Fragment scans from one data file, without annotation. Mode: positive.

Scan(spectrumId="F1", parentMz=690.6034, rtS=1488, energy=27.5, data=[(184.0733,100),(369.3506,68),(109.1010,64),(95.0854,59),(81.0698,48),(67.0543,43),(93.0364,39),(60.0557,37),(57.0700,31),(74.0962,30),(119.0853,29)])

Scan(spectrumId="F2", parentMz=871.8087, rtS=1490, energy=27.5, data=[(107.9666,100),(184.0731,37),(67.0542,31),(192.9438,30)])

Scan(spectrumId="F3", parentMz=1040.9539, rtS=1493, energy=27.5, data=[(81.0699,100),(95.0855,95),(102.1275,78),(83.0854,62)])

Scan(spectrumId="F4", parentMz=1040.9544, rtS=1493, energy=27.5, data=[(95.0855,100),(81.0697,98),(102.1276,80),(109.1009,68),(83.0853,62),(135.1167,57)])

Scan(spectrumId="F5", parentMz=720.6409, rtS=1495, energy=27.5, data=[(184.0735,100),(95.0853,86),(81.0698,71),(59.0607,59),(109.1011,57),(107.0854,54),(464.5178,46)])

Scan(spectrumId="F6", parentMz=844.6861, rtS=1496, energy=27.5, data=[(383.2422,100),(184.0727,90),(109.1009,85),(67.0543,48),(81.0697,33),(579.4927,31),(107.9667,29)])

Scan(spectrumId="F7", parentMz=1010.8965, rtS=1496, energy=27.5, data=[(142.1586,100),(81.0698,87)])

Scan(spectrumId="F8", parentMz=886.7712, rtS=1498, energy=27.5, data=[(98.3441,100),(81.0697,86)])

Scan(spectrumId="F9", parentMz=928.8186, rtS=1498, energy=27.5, data=[(467.3722,100),(579.4982,81),(109.1012,73),(95.0855,65),(67.0543,59),(102.1274,56),(81.0699,55)])

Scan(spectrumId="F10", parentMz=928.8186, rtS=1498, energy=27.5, data=[(467.3720,100),(109.1010,74),(81.0697,55),(95.0853,49),(579.4951,46),(102.1276,44),(67.0542,37),(71.0854,35),(83.0853,34),(69.0699,32),(551.4660,32)])

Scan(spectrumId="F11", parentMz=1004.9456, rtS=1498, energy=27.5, data=[(102.1274,100),(98.3449,56)])

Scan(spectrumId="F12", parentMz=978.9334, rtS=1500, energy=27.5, data=[(102.1276,100),(98.3428,68)])

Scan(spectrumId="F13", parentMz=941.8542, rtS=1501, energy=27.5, data=[(98.3466,100)])

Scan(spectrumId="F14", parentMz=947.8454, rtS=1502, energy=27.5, data=[(97.1009,100),(102.1275,92),(81.0698,89),(534.4194,70),(69.0698,70),(93.0698,69),(95.0855,67),(71.0855,65),(67.0543,63)])

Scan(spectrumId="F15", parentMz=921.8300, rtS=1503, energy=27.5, data=[(102.1276,100),(95.0854,71),(81.0697,65),(71.0855,55),(97.1008,48),(83.0853,48)])

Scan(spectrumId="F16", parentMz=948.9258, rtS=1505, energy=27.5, data=[(102.1275,100),(97.1012,97),(83.0854,96),(69.0699,88),(71.0855,88),(81.0697,82),(95.0854,75)])

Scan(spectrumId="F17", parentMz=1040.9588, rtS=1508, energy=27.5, data=[(102.1278,100),(81.0697,97),(95.0853,92),(93.0698,64),(121.1011,60),(109.1011,55),(83.0854,54)])

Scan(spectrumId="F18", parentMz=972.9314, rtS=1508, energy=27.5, data=[(102.1275,100),(71.0855,77),(69.0699,77),(97.1012,74),(81.0697,73),(95.0854,64),(83.0853,60)])

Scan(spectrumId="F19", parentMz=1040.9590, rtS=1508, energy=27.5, data=[(95.0854,100),(81.0698,98),(102.1275,68),(109.1011,51),(83.0853,49),(79.0540,45),(691.6537,45),(717.6669,44),(97.1011,42)])

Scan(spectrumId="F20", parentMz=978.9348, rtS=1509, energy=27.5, data=[(102.1274,100)])

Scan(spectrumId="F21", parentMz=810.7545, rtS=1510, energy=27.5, data=[(184.0732,100),(57.0701,39),(81.0699,35),(71.0855,33),(85.1011,30),(67.0542,28),(95.0854,26)])

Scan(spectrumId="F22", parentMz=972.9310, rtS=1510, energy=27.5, data=[(97.1011,100),(102.1274,98),(95.0852,78),(83.0852,73),(81.0696,71),(71.0853,71),(673.6439,67),(85.1010,59)])

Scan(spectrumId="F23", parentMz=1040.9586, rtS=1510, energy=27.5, data=[(81.0699,100),(95.0853,96),(599.5004,59),(93.0696,57),(102.1272,54),(83.0854,49)])

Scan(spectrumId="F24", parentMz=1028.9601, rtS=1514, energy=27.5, data=[(95.0853,100),(81.0698,80),(109.1010,65),(519.4403,59)])

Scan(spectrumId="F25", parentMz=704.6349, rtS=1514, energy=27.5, data=[(95.0855,100),(60.0558,98),(81.0697,87),(109.1009,79),(121.1010,71),(107.0854,59),(135.1169,48),(59.0606,45),(93.0698,44),(107.9665,42),(149.1327,40),(184.0728,35),(133.1009,33),(147.1164,31)])

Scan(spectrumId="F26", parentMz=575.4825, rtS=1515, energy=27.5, data=[(81.0698,100),(95.0854,91),(121.1010,82),(109.1010,71),(93.0698,54),(161.1324,47),(135.1165,45),(67.0541,45),(107.0853,43)])

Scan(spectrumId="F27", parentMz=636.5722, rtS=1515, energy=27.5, data=[(60.0558,100),(356.3878,94),(95.0854,86),(184.0732,84),(81.0698,83),(121.1010,73),(109.1011,60),(107.0853,57),(93.0698,45),(59.0606,45),(135.1168,44),(102.1276,40),(149.1323,39),(60.0809,37),(123.1167,34),(119.0854,33),(133.1011,33),(147.1167,31),(161.1323,31),(69.0698,31),(105.0698,25)])

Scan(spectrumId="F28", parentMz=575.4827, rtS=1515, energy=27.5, data=[(81.0697,100),(95.0854,92),(109.1008,67),(121.1011,59),(107.0853,54),(135.1167,48),(161.1328,45),(119.0854,45),(93.0698,44),(67.0544,42),(147.1164,38),(59.0605,38),(133.1010,36),(105.0696,36),(149.1327,36),(159.1168,35),(175.1481,34)])

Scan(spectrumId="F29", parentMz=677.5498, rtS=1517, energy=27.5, data=[(107.9665,100),(184.0732,58),(95.0854,56),(109.1010,45),(59.0606,44),(81.0698,39),(93.0697,32),(121.1010,30)])

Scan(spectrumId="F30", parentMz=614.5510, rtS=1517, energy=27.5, data=[(369.3509,100),(89.0596,72),(133.0857,45),(98.3433,28)])

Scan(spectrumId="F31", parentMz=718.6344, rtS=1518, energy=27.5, data=[(369.3517,100),(184.0733,49),(59.0605,42),(95.0853,35),(109.1011,35)])

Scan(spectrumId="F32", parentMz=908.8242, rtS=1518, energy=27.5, data=[(97.1011,100),(109.1009,73),(111.1165,62),(69.0699,60),(95.0855,60),(102.1275,55),(71.0855,54),(83.0854,51),(81.0698,49)])

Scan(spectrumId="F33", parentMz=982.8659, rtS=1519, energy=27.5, data=[(102.1276,100),(493.3885,49),(607.5251,37)])

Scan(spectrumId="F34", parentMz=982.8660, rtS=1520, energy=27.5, data=[(493.3870,100),(102.1275,79),(607.5344,75),(109.1010,49)])

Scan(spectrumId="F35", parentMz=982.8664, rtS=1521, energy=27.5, data=[(102.1275,100),(493.3887,53),(109.1010,41)])

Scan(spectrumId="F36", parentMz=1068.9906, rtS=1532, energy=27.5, data=[(95.0854,100),(81.0697,93),(599.5047,90),(102.1275,84),(771.7242,72),(109.1010,68),(83.0853,63),(93.0696,52)])

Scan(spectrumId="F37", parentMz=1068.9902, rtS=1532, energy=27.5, data=[(81.0698,100),(95.0853,89),(102.1275,82),(771.7138,69),(599.4988,69),(109.1012,57),(93.0699,56),(83.0855,52)])

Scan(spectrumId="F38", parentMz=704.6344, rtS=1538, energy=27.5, data=[(109.1011,100),(60.0558,99),(95.0854,86),(81.0698,73),(121.1009,62),(107.0854,58),(107.9668,45),(184.0732,44),(93.0696,41),(135.1164,41),(149.1321,39),(119.0855,35),(59.0606,35),(69.0697,30),(123.1165,30),(60.0807,30),(147.1163,26),(161.1320,26),(67.0542,25)])

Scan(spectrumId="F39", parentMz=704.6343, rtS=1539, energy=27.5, data=[(81.0697,100),(95.0855,95),(109.1010,89),(60.0557,81),(184.0732,69),(121.1011,65),(107.9666,64),(107.0854,61),(135.1168,48),(93.0699,48),(59.0606,40),(123.1168,39),(355.2088,38),(119.0854,36),(67.0542,34),(60.0809,32),(133.1013,31),(149.1325,31),(383.2417,30),(69.0699,29),(439.3411,29)])

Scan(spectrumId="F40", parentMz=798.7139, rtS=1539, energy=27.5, data=[(81.0698,100),(95.0854,94),(109.1011,68),(93.0698,63),(121.1011,63),(107.0854,54),(149.1324,54),(119.0854,40),(67.0542,38),(135.1167,36),(123.1165,36),(133.1008,35),(161.1325,35),(105.0697,34)])
